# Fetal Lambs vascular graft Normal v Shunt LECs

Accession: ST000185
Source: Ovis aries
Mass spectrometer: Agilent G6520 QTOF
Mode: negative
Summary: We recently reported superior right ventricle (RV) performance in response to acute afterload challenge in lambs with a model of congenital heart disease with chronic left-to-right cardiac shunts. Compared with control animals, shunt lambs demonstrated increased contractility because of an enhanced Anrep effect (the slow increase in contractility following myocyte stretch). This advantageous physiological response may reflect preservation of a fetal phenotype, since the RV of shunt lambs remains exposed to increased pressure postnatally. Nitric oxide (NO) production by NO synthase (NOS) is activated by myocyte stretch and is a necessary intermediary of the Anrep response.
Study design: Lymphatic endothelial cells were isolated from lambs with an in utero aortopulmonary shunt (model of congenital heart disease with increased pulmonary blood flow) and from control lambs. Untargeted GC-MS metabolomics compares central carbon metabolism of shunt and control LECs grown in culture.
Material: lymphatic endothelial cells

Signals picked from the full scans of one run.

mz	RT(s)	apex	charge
206.972	115	4.4e3	-
228.932	115	3.1e3	-
176.986	115	2.1e3	-
310.878	115	1.4e3	-
866.006	116	4.1e3	-
178.978	117	1.9e3	-
251.097	117	1.4e3	-
214.970	118	1.6e3	-
398.120	119	1.5e3	-
433.297	120	2.0e3	-
584.356	120	1.8e3	1
243.056	121	5.7e3	-
203.052	121	5.5e3	-
197.022	121	5.2e3	-
554.344	121	4.4e3	1
339.110	121	4.1e3	-
582.361	121	3.5e3	-
556.327	121	3.3e3	1
580.358	121	2.9e3	-
540.329	121	2.7e3	1
377.084	121	2.2e3	-
153.007	121	2.1e3	-
566.344	121	1.8e3	-
568.360	121	1.5e3	1
217.034	122	4.0e3	-
263.092	122	3.0e3	-
207.065	122	2.8e3	-
303.100	122	2.4e3	-
665.211	122	2.1e3	-
87.010	122	1.6e3	-
394.844	122	1.5e3	-
113.025	123	5.7e3	-
438.173	123	4.4e3	1
428.109	123	3.0e3	-
598.210	123	2.8e3	-
373.051	123	2.4e3	-
85.030	123	2.1e3	-
168.043	123	2.0e3	-
401.128	123	1.9e3	-
163.058	123	1.9e3	-
247.043	123	1.8e3	-
241.026	123	1.8e3	-
226.053	123	1.7e3	-
693.265	123	1.6e3	-
283.037	123	1.4e3	-
328.117	124	5.5e3	-
125.024	124	5.1e3	-
261.059	124	4.1e3	-
352.083	124	2.2e3	-
117.019	124	1.9e3	-
625.389	124	1.6e3	-
729.278	124	1.6e3	-
581.364	124	1.6e3	-
183.026	124	1.6e3	-
644.266	124	1.5e3	-
374.118	124	1.4e3	-
332.109	125	5.1e3	-
121.046	125	2.5e3	-
163.061	125	1.9e3	-
324.060	126	3.4e3	-
242.173	126	3.0e3	1
763.565	126	2.9e3	1
747.562	126	2.8e3	1
165.075	126	2.5e3	-
840.575	126	2.2e3	1
616.468	126	2.1e3	1
334.123	126	2.0e3	-
778.563	126	2.0e3	1
816.575	126	1.9e3	-
352.320	127	5.2e3	-
792.570	127	3.1e3	1
868.597	127	3.1e3	1
844.600	127	3.0e3	-
804.576	127	2.9e3	1
842.582	127	2.6e3	1
412.340	127	2.4e3	-
866.589	127	2.4e3	1
846.609	127	2.2e3	1
764.552	127	1.8e3	1
396.839	127	1.8e3	-
830.590	127	1.6e3	-
409.232	127	1.6e3	-
854.588	127	1.5e3	1
832.616	127	1.5e3	-
99.009	127	1.5e3	-
334.311	128	5.7e3	-
431.171	128	5.4e3	-
421.222	128	4.6e3	-
112.051	128	4.4e3	-
368.315	128	3.5e3	1
407.207	128	2.9e3	-
301.180	128	2.3e3	-
580.257	128	2.2e3	-
414.320	128	2.0e3	-
711.306	128	1.9e3	-
790.561	128	1.9e3	-
211.081	128	1.8e3	-
397.338	128	1.7e3	-
217.116	128	1.6e3	-
401.291	128	1.6e3	-
